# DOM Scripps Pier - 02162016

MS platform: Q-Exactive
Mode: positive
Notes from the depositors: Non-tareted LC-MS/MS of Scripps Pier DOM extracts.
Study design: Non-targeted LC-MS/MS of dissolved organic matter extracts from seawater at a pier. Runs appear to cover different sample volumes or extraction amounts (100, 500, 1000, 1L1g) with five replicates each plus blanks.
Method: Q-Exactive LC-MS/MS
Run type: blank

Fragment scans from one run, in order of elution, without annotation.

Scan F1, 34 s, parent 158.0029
    75.9357 <41>
    78.9973 <134>
    97.0077 <382>
    106.9921 <640>
    116.9620 <88>
    125.0026 <999>
    134.9725 <62>

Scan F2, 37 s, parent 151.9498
    83.0146 <85>
    87.9935 <78>
    100.0244 <95>
    101.0252 <302>
    105.0034 <58>
    106.0042 <143>
    107.9599 <999>
    111.0097 <115>
    119.0359 <74>
    128.0194 <162>
    129.0205 <740>
    147.0311 <89>

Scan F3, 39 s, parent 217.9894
    131.0017 <169>
    149.0124 <433>
    153.9371 <61>
    159.0810 <51>
    162.9676 <45>
    167.0230 <96>
    177.0073 <336>
    192.9776 <75>
    194.9734 <999>
    195.0168 <61>
    212.9841 <251>

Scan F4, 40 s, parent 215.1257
    114.9481 <17>
    132.9590 <22>
    137.9643 <30>
    141.9212 <78>
    155.9749 <130>
    156.9827 <51>
    159.9315 <40>
    159.9460 <21>
    163.9773 <18>
    174.9931 <19>
    177.9566 <117>
    191.9721 <17>
    200.9726 <90>
    215.1257 <999>

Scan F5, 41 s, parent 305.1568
    196.9274 <28>
    214.9379 <39>
    230.9807 <103>
    240.9174 <86>
    244.9970 <33>
    246.9759 <73>
    258.9279 <109>
    260.9912 <344>
    275.0066 <88>
    276.9865 <84>
    279.0017 <96>
    291.0014 <216>
    294.9971 <29>
    305.1570 <999>

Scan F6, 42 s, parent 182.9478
    90.9478 <69>
    100.0245 <128>
    105.0337 <55>
    105.9632 <63>
    110.0088 <132>
    113.9638 <999>
    128.0193 <984>
    131.9743 <342>
    141.9211 <211>
    141.9587 <226>
    146.0300 <162>
    159.9319 <127>
    159.9694 <220>
    160.0135 <77>

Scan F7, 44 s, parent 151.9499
    101.0253 <117>
    106.0042 <63>
    107.9600 <999>
    128.0194 <55>
    129.0205 <318>
    147.0311 <42>

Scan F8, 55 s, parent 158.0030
    78.9973 <114>
    84.9599 <56>
    97.0078 <364>
    106.9921 <603>
    125.0027 <999>

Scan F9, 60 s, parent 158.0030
    78.9973 <114>
    97.0078 <384>
    106.9921 <596>
    125.0027 <999>

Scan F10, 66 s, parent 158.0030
    78.9973 <125>
    97.0078 <350>
    106.9921 <610>
    125.0027 <999>

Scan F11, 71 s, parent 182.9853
    81.0700 <40>
    90.9479 <64>
    95.0491 <44>
    95.0855 <60>
    97.9688 <42>
    105.0337 <156>
    109.1014 <47>
    113.9639 <999>
    123.0806 <64>
    131.9744 <334>
    137.0966 <59>
    141.9588 <206>
    159.9693 <239>
    165.0912 <45>

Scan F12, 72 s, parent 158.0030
    78.9973 <122>
    97.0078 <386>
    106.9921 <590>
    125.0027 <999>

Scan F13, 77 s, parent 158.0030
    78.9973 <120>
    97.0077 <352>
    106.9921 <608>
    125.0027 <999>

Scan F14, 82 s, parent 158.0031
    78.9973 <112>
    97.0077 <357>
    106.9921 <595>
    125.0026 <999>

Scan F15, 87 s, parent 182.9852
    81.0702 <43>
    90.9478 <72>
    95.0855 <65>
    97.9689 <52>
    105.0338 <183>
    109.1013 <49>
    113.9638 <999>
    123.0808 <68>
    131.9743 <328>
    137.0599 <57>
    137.0962 <59>
    141.9588 <247>
    159.9693 <250>
    165.0910 <53>

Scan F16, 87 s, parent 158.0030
    78.9973 <119>
    97.0077 <361>
    106.9921 <585>
    125.0027 <999>

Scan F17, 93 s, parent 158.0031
    78.9973 <117>
    97.0078 <371>
    106.9921 <579>
    125.0027 <999>

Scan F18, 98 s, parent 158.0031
    78.9973 <126>
    97.0078 <362>
    106.9921 <603>
    125.0027 <999>

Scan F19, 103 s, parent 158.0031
    78.9974 <113>
    97.0078 <350>
    106.9921 <596>
    125.0027 <999>

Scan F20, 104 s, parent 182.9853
    90.9480 <64>
    95.0858 <56>
    105.0337 <121>
    113.9639 <999>
    123.0805 <50>
    131.9744 <346>
    137.0600 <42>
    137.0963 <57>
    141.9589 <245>
    141.9783 <46>
    159.9695 <231>
    165.0912 <47>

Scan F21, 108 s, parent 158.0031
    78.9973 <118>
    97.0078 <353>
    106.9921 <613>
    125.0027 <999>

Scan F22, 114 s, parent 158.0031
    78.9973 <124>
    97.0078 <331>
    106.9921 <640>
    125.0027 <999>

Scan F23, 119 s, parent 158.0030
    78.9973 <124>
    97.0078 <357>
    106.9921 <642>
    125.0027 <999>

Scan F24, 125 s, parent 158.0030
    78.9973 <117>
    97.0078 <376>
    106.9921 <605>
    125.0027 <999>

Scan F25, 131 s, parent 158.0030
    78.9973 <109>
    97.0078 <340>
    106.9921 <605>
    125.0027 <999>

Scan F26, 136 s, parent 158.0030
    78.9973 <112>
    97.0078 <358>
    106.9921 <593>
    125.0027 <999>

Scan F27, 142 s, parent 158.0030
    78.9973 <119>
    97.0077 <384>
    106.9920 <569>
    125.0026 <999>

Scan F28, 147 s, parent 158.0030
    78.9973 <128>
    97.0078 <373>
    106.9921 <628>
    125.0027 <999>

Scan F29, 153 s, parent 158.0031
    78.9973 <117>
    97.0078 <329>
    106.9921 <583>
    125.0027 <999>

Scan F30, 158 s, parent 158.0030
    78.9973 <117>
    97.0078 <347>
    106.9921 <553>
    125.0027 <999>

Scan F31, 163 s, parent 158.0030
    78.9973 <107>
    97.0078 <355>
    106.9921 <569>
    125.0027 <999>

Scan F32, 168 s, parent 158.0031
    78.9973 <122>
    97.0078 <345>
    106.9921 <577>
    125.0027 <999>

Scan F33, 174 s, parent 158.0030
    78.9974 <108>
    97.0078 <351>
    106.9921 <561>
    125.0027 <999>

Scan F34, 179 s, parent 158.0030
    78.9973 <115>
    97.0077 <374>
    106.9921 <588>
    125.0026 <999>

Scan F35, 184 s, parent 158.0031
    78.9973 <125>
    97.0078 <357>
    106.9921 <582>
    125.0027 <999>

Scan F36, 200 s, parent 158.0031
    78.9973 <101>
    97.0078 <354>
    106.9921 <594>
    125.0027 <999>

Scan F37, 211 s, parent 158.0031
    78.9974 <109>
    97.0077 <343>
    106.9921 <595>
    125.0027 <999>

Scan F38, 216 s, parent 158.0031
    78.9973 <111>
    97.0078 <391>
    106.9921 <605>
    125.0027 <999>

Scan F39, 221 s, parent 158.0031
    78.9973 <118>
    97.0078 <369>
    106.9921 <632>
    125.0027 <999>

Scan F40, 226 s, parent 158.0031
    78.9973 <105>
    97.0078 <332>
    106.9921 <548>
    125.0027 <999>

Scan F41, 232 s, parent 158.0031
    78.9974 <126>
    97.0078 <391>
    102.0918 <48>
    106.9921 <592>
    125.0027 <999>

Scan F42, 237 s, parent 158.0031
    78.9973 <102>
    97.0078 <345>
    106.9921 <579>
    125.0027 <999>

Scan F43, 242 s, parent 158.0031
    78.9973 <117>
    97.0078 <348>
    106.9921 <562>
    125.0027 <999>

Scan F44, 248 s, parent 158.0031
    78.9973 <107>
    97.0078 <360>
    106.9921 <590>
    125.0027 <999>

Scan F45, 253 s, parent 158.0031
    78.9974 <118>
    97.0078 <344>
    102.0917 <46>
    106.9921 <597>
    125.0027 <999>

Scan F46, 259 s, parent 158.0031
    78.9973 <107>
    97.0078 <323>
    106.9921 <576>
    125.0027 <999>

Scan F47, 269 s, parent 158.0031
    78.9974 <112>
    97.0078 <343>
    102.0916 <43>
    106.9921 <596>
    125.0027 <999>

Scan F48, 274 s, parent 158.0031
    78.9973 <93>
    97.0078 <361>
    106.9921 <598>
    125.0027 <999>

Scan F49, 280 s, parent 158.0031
    78.9973 <117>
    97.0078 <346>
    102.0917 <50>
    106.9921 <651>
    125.0027 <999>

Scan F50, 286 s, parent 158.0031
    78.9973 <108>
    97.0078 <356>
    102.0915 <46>
    106.9921 <631>
    125.0027 <999>

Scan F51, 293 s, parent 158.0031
    78.9974 <155>
    97.0078 <357>
    102.0919 <45>
    106.9921 <621>
    125.0027 <999>

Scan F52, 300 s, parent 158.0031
    78.9974 <127>
    97.0078 <379>
    102.0915 <53>
    106.9921 <654>
    125.0027 <999>

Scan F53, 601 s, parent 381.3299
    80.8794 <12>
    129.0479 <129>
    145.0426 <165>
    173.1476 <13>
    181.0783 <16>
    347.2886 <25>
    363.3192 <59>
    381.3302 <999>

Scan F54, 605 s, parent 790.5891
    115.0760 <209>
    117.0912 <999>
    175.1330 <400>
    184.0732 <510>
    190.9952 <55>
    233.1754 <86>

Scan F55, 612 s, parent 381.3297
    129.0479 <123>
    131.0276 <17>
    145.0428 <171>
    149.0448 <8>
    322.6806 <7>
    361.9055 <9>
    363.3190 <60>
    365.2986 <30>
    381.3303 <999>

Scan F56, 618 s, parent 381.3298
    113.0165 <7>
    129.0480 <121>
    131.0274 <8>
    145.0429 <131>
    147.0220 <10>
    175.1122 <6>
    347.2883 <24>
    363.3198 <72>
    365.2990 <24>
    381.3302 <999>

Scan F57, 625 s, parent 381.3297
    113.0167 <6>
    129.0481 <111>
    131.0267 <9>
    145.0430 <143>
    147.0219 <16>
    347.2871 <18>
    363.3196 <67>
    365.3011 <28>
    381.3303 <999>

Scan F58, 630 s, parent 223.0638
    149.0236 <999>
    158.9725 <53>
    164.0811 <46>
    177.0549 <230>
    223.0646 <167>

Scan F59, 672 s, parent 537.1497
    281.2952 <313>
    282.2791 <999>
    299.3055 <250>

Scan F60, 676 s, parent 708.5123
    119.9259 <46>
    174.0571 <45>
    306.8683 <46>
    317.7182 <47>
    344.9948 <50>
    372.3131 <54>
    383.1434 <59>
    439.2032 <261>
    495.2655 <696>
    551.3296 <848>
    607.3920 <688>
    663.4543 <999>

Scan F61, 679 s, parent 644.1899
    91.0578 <176>
    156.2004 <48>
    223.0640 <112>
    225.0413 <62>
    237.0801 <74>
    268.9768 <64>
    281.0505 <111>
    285.0106 <280>
    297.0820 <180>
    299.0620 <999>
    355.0708 <749>
    371.1035 <86>
    373.0826 <64>
    600.6026 <56>

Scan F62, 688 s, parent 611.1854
    91.0575 <580>
    167.0557 <246>
    221.0841 <108>
    239.0953 <378>
    240.0961 <289>
    282.2787 <104>
    285.0096 <445>
    286.0100 <350>
    299.0613 <324>
    300.0623 <290>
    310.3108 <104>
    355.0703 <693>
    356.0712 <999>
    419.9941 <167>

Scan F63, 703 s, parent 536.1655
    91.0576 <104>
    149.0453 <148>
    167.0558 <313>
    225.0434 <58>
    239.0950 <71>
    281.0508 <128>
    283.0315 <59>
    299.0615 <999>
    344.9779 <147>
    359.0297 <124>
    415.0374 <161>

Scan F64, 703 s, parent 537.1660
    91.0576 <77>
    149.0452 <69>
    167.0556 <146>
    168.0556 <48>
    281.2950 <309>
    282.0503 <45>
    282.2790 <999>
    299.0613 <354>
    299.3052 <191>
    300.0621 <392>
    344.9780 <47>
    345.9777 <66>
    416.0378 <77>

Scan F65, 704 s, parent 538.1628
    91.0575 <229>
    149.0450 <195>
    167.0557 <418>
    169.0521 <130>
    281.2949 <188>
    282.2779 <545>
    283.2821 <254>
    299.0614 <859>
    299.3059 <127>
    300.0621 <406>
    301.0593 <999>
    346.9747 <216>
    361.0269 <128>
    417.0347 <193>

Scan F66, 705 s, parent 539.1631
    91.0574 <269>
    149.0452 <244>
    167.0556 <471>
    168.0555 <169>
    169.0523 <186>
    283.2823 <261>
    299.0615 <579>
    300.0618 <945>
    301.0595 <999>
    302.0597 <825>
    346.9751 <178>
    347.9751 <183>
    418.0345 <254>
    506.1075 <179>

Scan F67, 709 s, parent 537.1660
    167.0556 <74>
    281.2949 <332>
    282.2791 <999>
    299.0610 <161>
    299.3055 <240>
    300.0621 <182>
